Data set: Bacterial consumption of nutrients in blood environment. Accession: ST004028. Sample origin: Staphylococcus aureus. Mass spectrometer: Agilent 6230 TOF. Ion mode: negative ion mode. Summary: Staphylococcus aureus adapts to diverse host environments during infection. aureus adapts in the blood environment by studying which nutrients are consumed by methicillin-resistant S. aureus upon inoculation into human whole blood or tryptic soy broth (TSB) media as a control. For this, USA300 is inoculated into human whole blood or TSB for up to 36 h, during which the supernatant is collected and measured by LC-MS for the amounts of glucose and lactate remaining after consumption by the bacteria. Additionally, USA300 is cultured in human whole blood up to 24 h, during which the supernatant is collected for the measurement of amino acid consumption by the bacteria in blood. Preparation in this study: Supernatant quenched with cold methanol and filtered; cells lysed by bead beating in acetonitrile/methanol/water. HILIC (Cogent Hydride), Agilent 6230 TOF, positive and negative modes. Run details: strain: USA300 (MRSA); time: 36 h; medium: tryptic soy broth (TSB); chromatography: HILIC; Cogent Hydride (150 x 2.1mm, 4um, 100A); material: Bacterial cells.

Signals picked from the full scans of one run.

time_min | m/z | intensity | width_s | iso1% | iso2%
11.70 | 394.184 | 1.4e4 | 14 | - | -
11.70 | 450.229 | 1.3e4 | 10 | - | -
11.70 | 666.294 | 1.2e4 | 9 | - | -
11.70 | 567.234 | 1.2e4 | 19 | - | -
11.70 | 57.976 | 1.1e4 | 28 | - | -
11.70 | 218.961 | 9.6e3 | 17 | - | -
11.70 | 702.270 | 6.2e3 | 11 | - | -
11.70 | 437.195 | 5.9e3 | 17 | - | -
11.71 | 408.201 | 3.4e4 | 19 | 29 | 27
11.71 | 232.129 | 3.3e4 | 9 | - | -
11.71 | 600.323 | 2.3e4 | 12 | 39 | 22
11.71 | 473.269 | 1.8e4 | 19 | - | -
11.71 | 513.301 | 1.7e4 | 10 | - | -
11.71 | 367.161 | 1.5e4 | 9 | - | -
11.71 | 366.137 | 1.5e4 | 6 | - | -
11.71 | 478.244 | 1.4e4 | 18 | - | -
11.71 | 648.335 | 9.2e3 | 9 | - | -
11.71 | 252.115 | 7.5e3 | 4 | - | -
11.71 | 499.282 | 7.4e3 | 11 | - | -
11.71 | 251.097 | 6.3e3 | 8 | - | -
11.71 | 669.384 | 6.3e3 | 10 | - | -
11.71 | 316.116 | 6.0e3 | 8 | - | -
11.73 | 268.103 | 3.3e4 | 8 | - | -
11.73 | 704.309 | 3.2e4 | 13 | 37 | 21
11.73 | 752.387 | 1.7e4 | 9 | - | -
11.73 | 636.405 | 1.4e4 | 20 | - | -
11.73 | 350.182 | 1.1e4 | 10 | - | -
11.73 | 570.178 | 1.1e4 | 10 | - | -
11.73 | 377.193 | 9.0e3 | 12 | - | -
11.73 | 483.285 | 8.2e3 | 9 | - | -
11.73 | 598.338 | 6.0e3 | 5 | - | -
11.75 | 502.189 | 3.8e4 | 14 | - | -
11.75 | 512.218 | 3.7e4 | 12 | 29 | 15
11.75 | 889.463 | 1.9e4 | 6 | 51 | -
11.75 | 911.445 | 1.6e4 | 7 | 45 | 39
11.75 | 575.315 | 1.5e4 | 7 | - | -
11.75 | 504.189 | 1.5e4 | 14 | - | -
11.75 | 503.199 | 1.1e4 | 12 | - | -
11.75 | 270.105 | 8.8e3 | 14 | - | -
11.75 | 648.193 | 7.0e3 | 7 | - | -
